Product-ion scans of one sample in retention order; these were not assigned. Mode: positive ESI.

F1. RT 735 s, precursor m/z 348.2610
strong (>30%): 346.2154 290.1379 201.1638 199.1240 162.1334 137.0976 133.1041 112.0744 97.0652 95.0490

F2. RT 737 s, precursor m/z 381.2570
strong (>30%): 336.2271 291.1713
medium (5-30%): 379.2706 337.2306 279.1679 263.1369 235.1128 234.1125 178.0840 126.0893

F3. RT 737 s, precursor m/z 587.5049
strong (>30%): 585.4314 585.3889 584.2792 376.3195 366.2148 299.3012 283.2804 193.0461 177.1112 151.1439

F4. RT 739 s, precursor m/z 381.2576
strong (>30%): 336.2263 291.1699 234.1108
medium (5-30%): 336.3220 292.1715 279.1696 225.1558 180.1012 178.0906 112.0796

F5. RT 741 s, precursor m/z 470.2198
strong (>30%): 376.3152
medium (5-30%): 412.2936 377.3212 179.1041 123.0424
weak (<5%): 414.2812 242.1857 192.9932 181.0863 95.0887

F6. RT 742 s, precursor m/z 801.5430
strong (>30%): 412.2963 376.3202
medium (5-30%): 414.2946 413.2992 377.3216

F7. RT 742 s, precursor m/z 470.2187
strong (>30%): 376.3196
medium (5-30%): 412.2975 399.2830 377.3236 195.1070
weak (<5%): 468.5330 413.2898 370.1718 236.9766 228.2275

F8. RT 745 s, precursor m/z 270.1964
strong (>30%): 225.1571 168.1003
medium (5-30%): 226.1572 224.1291 207.1482 169.0824 168.1291 167.1182 150.0976 140.1068

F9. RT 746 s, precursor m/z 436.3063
strong (>30%): 434.3716 417.3453 399.3452 399.2870 397.2692 266.1671 233.0834 157.1303 123.1131 123.0699

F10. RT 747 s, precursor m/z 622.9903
strong (>30%): 540.0048 477.9850 413.9743
medium (5-30%): 561.5205 560.5193 558.0185 475.9942 455.9875 393.9700 331.9507

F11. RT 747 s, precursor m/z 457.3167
strong (>30%): 399.2847 397.2632 376.3145
medium (5-30%): 455.2200 398.2690 397.1852 303.1362 231.1316 201.1594 140.0415

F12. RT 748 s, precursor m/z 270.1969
strong (>30%): 225.1584
medium (5-30%): 226.1494 207.1503 169.0902 168.1029 167.1165 140.1066
weak (<5%): 227.1490 212.1291 126.0895

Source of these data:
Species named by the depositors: Colostethus panamansis
Mass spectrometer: maXis
Setting: dorsal skin
Medium: R2A broth
Extract: ethyl acetate
Dataset: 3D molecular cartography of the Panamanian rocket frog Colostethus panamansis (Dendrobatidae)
